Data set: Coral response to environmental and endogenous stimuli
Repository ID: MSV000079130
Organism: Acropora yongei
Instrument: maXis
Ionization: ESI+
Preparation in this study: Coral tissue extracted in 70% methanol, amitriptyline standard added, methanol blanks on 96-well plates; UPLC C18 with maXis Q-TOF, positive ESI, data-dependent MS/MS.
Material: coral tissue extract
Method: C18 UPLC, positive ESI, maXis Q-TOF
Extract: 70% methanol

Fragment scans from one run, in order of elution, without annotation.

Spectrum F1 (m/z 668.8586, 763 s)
665.412/18;
634.895/26;
608.887/16;
571.937/22;
566.886/34;
499.920/19;
498.926/21;
447.894/23;
432.935/17;
430.915/43;
404.908/16;
394.876/18;
378.903/24;
362.926/91;
329.250/16;
295.944/20;
294.932/16;
270.977/17;
243.950/18;
226.950/100;
158.966/16;
106.951/17

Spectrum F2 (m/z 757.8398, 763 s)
619.526/18;
618.525/18;
530.852/14;
472.905/22;
469.921/22;
430.910/29;
422.853/14;
420.869/44;
406.959/14;
404.930/15;
377.188/16;
368.252/14;
362.929/22;
347.001/16;
294.939/14;
269.002/15;
265.958/27;
226.953/100;
216.926/30;
202.987/15;
158.968/41;
133.982/14

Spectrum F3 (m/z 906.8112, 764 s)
836.483/9;
745.623/9;
702.867/14;
634.877/40;
567.898/10;
566.887/21;
500.922/17;
498.899/65;
456.995/11;
431.914/11;
430.914/100;
430.470/9;
420.903/14;
379.906/9;
363.930/11;
362.926/43;
325.031/9;
313.930/9;
311.934/9;
294.939/28;
226.950/69;
158.965/16

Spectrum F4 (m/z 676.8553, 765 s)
674.560/14;
582.872/20;
540.896/20;
474.920/16;
472.904/39;
469.924/13;
447.885/15;
431.932/15;
406.958/13;
404.918/35;
402.954/13;
401.975/13;
362.931/26;
336.926/100;
288.987/12;
270.981/12;
268.960/13;
265.972/14;
251.172/13;
227.953/23;
226.950/30;
191.142/14

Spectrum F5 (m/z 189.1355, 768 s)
175.136/18;
174.141/33;
173.122/11;
172.110/6;
160.122/15;
159.104/11;
150.156/18;
149.132/100;
148.126/9;
145.092/13;
135.112/29;
134.131/15;
134.107/78;
129.081/16;
128.975/14;
116.961/14;
93.077/18

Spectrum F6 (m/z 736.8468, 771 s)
702.851/34;
695.804/19;
652.782/18;
634.887/19;
566.890/18;
533.923/20;
498.910/22;
472.915/25;
464.865/21;
462.859/23;
460.891/22;
438.196/20;
431.919/17;
430.916/64;
381.305/19;
363.059/18;
362.933/21;
326.906/32;
294.939/18;
243.938/18;
226.952/100;
158.966/61

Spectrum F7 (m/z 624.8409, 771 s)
515.475/15;
474.877/16;
411.200/11;
406.981/11;
400.169/12;
382.859/12;
367.212/12;
366.896/12;
363.925/14;
362.923/14;
352.908/15;
314.193/19;
286.905/13;
270.980/15;
230.935/21;
227.004/16;
226.953/100;
218.930/13;
218.906/15;
216.924/25;
200.951/25;
158.966/25

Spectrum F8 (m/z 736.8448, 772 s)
734.636/20;
702.868/19;
671.868/12;
634.886/25;
535.140/13;
498.905/30;
464.906/11;
463.328/11;
462.876/17;
430.918/61;
422.907/11;
408.329/12;
382.242/11;
362.939/23;
296.955/10;
294.927/11;
293.133/11;
276.939/12;
228.958/11;
226.955/100;
200.954/12;
158.963/11

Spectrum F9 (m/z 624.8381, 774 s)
621.430/18;
604.018/12;
589.467/13;
502.868/13;
489.498/13;
479.223/14;
459.793/13;
457.214/13;
449.300/17;
434.888/12;
404.920/12;
399.237/12;
398.088/14;
362.918/23;
230.936/12;
226.951/100;
218.920/20;
216.922/40;
207.925/14;
200.953/16;
162.950/14;
158.966/21

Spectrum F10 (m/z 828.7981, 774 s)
825.775/16;
706.812/16;
676.918/23;
676.871/18;
634.854/17;
543.010/19;
498.913/35;
488.873/31;
472.908/30;
459.955/22;
430.915/37;
423.890/17;
420.891/45;
404.031/15;
362.927/34;
354.880/26;
353.083/15;
352.902/22;
284.926/18;
227.951/19;
226.950/100;
218.921/18

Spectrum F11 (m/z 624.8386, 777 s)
562.831/14;
472.921/15;
434.898/21;
430.921/15;
393.238/15;
366.897/15;
353.146/17;
352.948/17;
342.357/15;
336.924/18;
285.934/17;
270.984/23;
256.965/15;
255.147/17;
230.923/15;
226.951/100;
218.916/22;
217.080/19;
216.929/27;
200.954/27;
158.964/27;
123.044/18

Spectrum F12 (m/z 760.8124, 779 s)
608.881/14;
586.825/16;
502.898/12;
488.981/12;
488.873/12;
476.902/13;
430.915/28;
422.887/18;
420.892/26;
388.167/16;
378.894/11;
362.928/16;
353.908/17;
352.902/22;
336.928/20;
265.978/13;
227.958/23;
226.953/100;
216.925/21;
200.950/18;
158.965/43;
130.993/11

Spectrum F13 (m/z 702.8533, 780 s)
498.921/5;
430.931/14;
362.943/31;
294.951/18;
226.961/100;
158.971/17

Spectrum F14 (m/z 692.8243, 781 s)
570.900/12;
567.405/9;
472.921/14;
430.976/11;
420.907/13;
398.874/13;
385.920/12;
366.924/12;
362.939/14;
354.909/14;
353.946/12;
352.908/14;
336.939/29;
311.293/14;
294.958/10;
286.968/10;
243.953/10;
232.912/10;
226.960/100;
216.928/18;
200.959/14;
158.969/10

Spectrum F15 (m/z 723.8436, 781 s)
721.632/14;
685.455/41;
654.448/14;
584.908/14;
540.904/15;
519.300/13;
472.921/13;
469.939/27;
453.914/13;
448.926/22;
430.920/37;
404.926/33;
336.939/22;
333.169/14;
250.165/13;
242.011/14;
235.137/16;
227.819/16;
226.960/100;
218.934/18;
200.953/14;
158.970/29

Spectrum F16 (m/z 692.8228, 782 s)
690.679/18;
622.404/11;
570.895/11;
540.927/19;
503.926/13;
473.917/10;
472.945/18;
430.950/15;
420.911/17;
406.981/11;
393.346/10;
362.952/14;
352.921/22;
294.969/17;
286.925/11;
284.944/15;
242.954/12;
227.968/10;
226.969/100;
216.941/17;
200.967/11;
158.974/36

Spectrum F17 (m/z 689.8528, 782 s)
634.959/14;
498.964/18;
489.004/15;
488.899/18;
485.937/12;
469.491/12;
446.274/14;
430.944/19;
421.923/12;
420.915/37;
417.930/13;
404.946/18;
362.955/17;
341.047/12;
336.955/12;
294.953/15;
276.963/12;
265.983/15;
245.131/14;
226.969/100;
218.945/13;
200.962/15

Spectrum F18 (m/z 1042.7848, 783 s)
1015.878/12;
906.940/12;
838.924/14;
770.934/41;
702.931/44;
635.945/20;
634.943/100;
624.934/14;
616.895/14;
567.941/14;
566.947/50;
565.334/12;
498.952/36;
431.964/19;
430.960/47;
363.966/12;
362.966/48;
281.986/14;
228.977/14;
227.974/13;
226.979/71;
158.979/21

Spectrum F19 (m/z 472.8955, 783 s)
471.383/26;
470.498/15;
470.455/23;
423.058/7;
422.915/21;
415.247/21;
331.199/18;
266.991/19;
242.969/23;
235.104/25;
226.973/22;
216.749/19;
200.975/100;
174.961/21;
162.962/31;
158.983/57;
148.139/19;
135.013/22;
133.000/20;
129.996/26;
107.976/22

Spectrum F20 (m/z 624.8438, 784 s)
622.494/11;
622.106/11;
570.923/13;
550.503/12;
539.404/11;
435.968/11;
423.328/10;
399.063/12;
396.923/11;
366.950/11;
362.965/34;
354.928/10;
336.960/16;
294.174/10;
235.157/12;
230.950/11;
226.976/100;
216.946/42;
174.959/11;
170.011/12;
159.983/10;
158.977/40

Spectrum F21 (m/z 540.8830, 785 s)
508.316/4;
385.950/6;
384.909/5;
378.979/6;
368.957/4;
336.970/12;
327.226/4;
291.945/5;
271.016/5;
255.166/4;
242.970/4;
230.964/6;
226.980/13;
201.983/10;
201.009/8;
200.981/100;
174.978/7;
158.985/18;
135.018/6;
108.964/4

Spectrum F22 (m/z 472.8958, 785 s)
471.328/28;
471.312/34;
466.305/28;
457.383/37;
429.301/30;
398.921/30;
389.414/34;
261.191/28;
242.972/52;
237.946/37;
226.982/78;
223.128/32;
207.131/30;
201.981/29;
201.097/36;
200.981/100;
175.982/39;
158.982/49;
136.022/39;
135.025/27;
133.011/28;
90.986/41

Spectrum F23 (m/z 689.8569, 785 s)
575.425/22;
540.964/25;
498.974/29;
488.944/35;
472.961/43;
430.971/43;
420.939/41;
404.962/38;
363.979/30;
362.975/83;
359.201/21;
352.946/77;
294.975/33;
242.952/21;
227.988/20;
226.984/100;
218.947/21;
216.948/21;
201.976/21;
200.969/22;
158.986/69;
135.023/20

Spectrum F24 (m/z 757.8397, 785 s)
755.790/21;
744.939/43;
695.939/20;
676.977/19;
566.975/27;
556.924/23;
502.952/18;
498.972/55;
489.961/18;
488.941/34;
472.974/29;
469.996/22;
430.971/82;
420.937/45;
418.927/19;
362.983/90;
352.948/20;
294.973/18;
284.945/19;
266.010/19;
226.985/100;
217.962/20

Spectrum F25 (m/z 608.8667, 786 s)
541.012/5;
378.979/4;
362.986/11;
347.054/4;
336.986/9;
310.990/5;
268.991/5;
226.988/25;
201.988/7;
201.027/6;
200.987/100;
135.025/5

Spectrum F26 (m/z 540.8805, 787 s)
513.402/5;
378.978/7;
295.119/5;
271.024/7;
269.002/6;
267.214/5;
242.978/4;
226.993/19;
201.994/5;
200.987/100;
192.142/4;
180.064/5;
174.979/7;
162.970/5;
158.995/10

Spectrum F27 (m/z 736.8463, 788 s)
703.008/11;
635.009/30;
631.941/7;
568.025/8;
568.010/6;
567.001/29;
499.006/26;
449.032/7;
433.009/6;
432.000/11;
431.002/68;
363.001/40;
337.005/6;
327.107/7;
308.954/6;
303.229/6;
294.998/11;
229.005/6;
226.998/100;
216.975/6;
160.000/7;
158.998/31

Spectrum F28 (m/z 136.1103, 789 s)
134.113/22;
132.091/8;
124.086/8;
123.106/8;
123.077/5;
122.105/19;
121.134/9;
121.101/100;
120.094/96;
119.084/8;
118.073/9;
117.091/6;
115.062/10;
107.078/16;
106.076/22;
105.068/7;
104.064/11;
103.064/9;
96.091/11;
93.064/10;
91.063/10

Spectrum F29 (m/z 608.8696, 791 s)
404.919/6;
378.913/5;
336.926/15;
306.884/5;
243.927/4;
230.926/4;
226.955/29;
200.952/100;
159.965/5;
158.965/10

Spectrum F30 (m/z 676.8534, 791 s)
642.415/8;
476.893/8;
446.901/9;
430.912/9;
405.917/11;
404.909/27;
378.906/10;
362.927/8;
361.262/7;
341.919/7;
337.925/6;
336.928/61;
317.083/7;
310.943/7;
294.952/7;
263.921/8;
226.951/21;
202.947/7;
200.953/100;
174.951/7;
158.962/15;
140.069/8

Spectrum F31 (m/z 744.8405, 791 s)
585.509/10;
574.824/14;
566.860/14;
519.918/11;
498.911/10;
472.903/31;
430.908/19;
404.911/63;
372.910/9;
364.933/9;
362.928/20;
336.926/100;
306.895/12;
295.944/9;
294.933/11;
243.939/8;
242.923/8;
228.954/11;
227.952/14;
226.952/60;
208.947/10;
200.953/58

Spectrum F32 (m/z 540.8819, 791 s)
378.915/5;
336.919/7;
310.925/7;
295.119/4;
262.910/5;
246.942/4;
244.904/4;
226.952/13;
202.978/4;
201.949/5;
200.952/100;
174.951/9;
158.965/10

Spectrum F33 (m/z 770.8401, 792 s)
702.871/7;
598.446/5;
566.906/4;
560.877/6;
499.914/4;
498.901/12;
492.902/10;
431.929/7;
430.916/47;
363.932/5;
362.927/40;
294.939/8;
227.955/10;
226.953/100;
158.965/16

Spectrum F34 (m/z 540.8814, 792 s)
517.831/6;
475.319/9;
472.763/5;
468.868/5;
436.239/6;
372.898/12;
358.843/6;
343.110/5;
310.903/5;
304.919/6;
268.889/7;
265.960/7;
249.889/5;
244.927/5;
237.975/6;
226.955/11;
200.953/100;
174.952/9;
165.050/5;
158.964/39;
106.950/6;
90.981/5

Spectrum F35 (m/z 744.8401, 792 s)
702.850/17;
656.886/21;
608.875/17;
540.897/37;
515.894/17;
472.908/93;
430.913/57;
404.916/100;
372.809/15;
367.918/17;
362.930/38;
354.195/16;
337.935/16;
336.930/76;
314.934/16;
310.917/22;
292.924/15;
288.921/15;
242.923/16;
226.953/67;
200.950/15;
158.966/47

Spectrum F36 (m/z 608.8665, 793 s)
448.849/9;
446.150/7;
440.894/7;
434.876/7;
362.913/9;
360.894/11;
356.874/6;
354.903/7;
337.943/5;
336.926/14;
310.912/5;
288.921/11;
272.948/11;
268.941/6;
244.930/6;
226.952/35;
200.955/100;
200.103/5;
197.975/6;
158.966/18;
140.072/6;
106.950/6

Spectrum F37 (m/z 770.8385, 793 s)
768.602/14;
756.760/14;
691.834/14;
654.815/14;
636.756/15;
600.828/15;
576.847/14;
566.886/15;
502.872/16;
492.881/14;
486.864/14;
430.914/69;
398.895/15;
362.930/66;
356.909/15;
304.913/13;
242.925/13;
226.951/100;
200.957/16;
184.073/20;
158.967/39;
108.955/15

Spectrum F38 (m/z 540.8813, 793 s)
490.860/14;
475.349/15;
402.915/11;
402.241/13;
366.883/11;
362.926/13;
350.887/11;
319.083/12;
311.914/11;
278.908/15;
267.061/12;
242.936/13;
239.091/11;
226.950/22;
220.930/14;
201.957/12;
200.954/100;
159.971/14;
158.967/50;
140.064/13;
132.987/11;
90.981/16

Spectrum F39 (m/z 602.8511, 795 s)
599.330/16;
503.853/17;
440.883/22;
440.847/14;
437.852/14;
404.854/14;
398.915/16;
393.858/14;
372.895/14;
330.911/31;
288.925/30;
282.896/15;
265.966/17;
262.921/100;
250.946/13;
226.948/15;
220.935/34;
200.959/14;
194.931/18;
172.093/16;
158.963/21;
90.975/15

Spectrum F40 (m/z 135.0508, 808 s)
132.079/16;
124.077/12;
122.093/16;
121.088/100;
120.947/10;
120.104/21;
120.084/49;
120.038/10;
119.072/21;
118.062/11;
116.937/13;
115.010/16;
107.071/13;
106.067/17;
105.058/27;
95.989/13;
93.054/8

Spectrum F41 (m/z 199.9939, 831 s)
176.979/16;
174.981/16;
168.962/15;
168.928/21;
166.958/15;
158.972/100;
156.964/19;
150.955/23;
141.962/15;
140.961/66;
138.951/27;
134.944/19;
132.959/15;
123.951/36;
123.029/15;
122.949/58;
117.063/15;
115.978/18;
114.949/15;
114.094/15;
113.963/16;
96.963/15
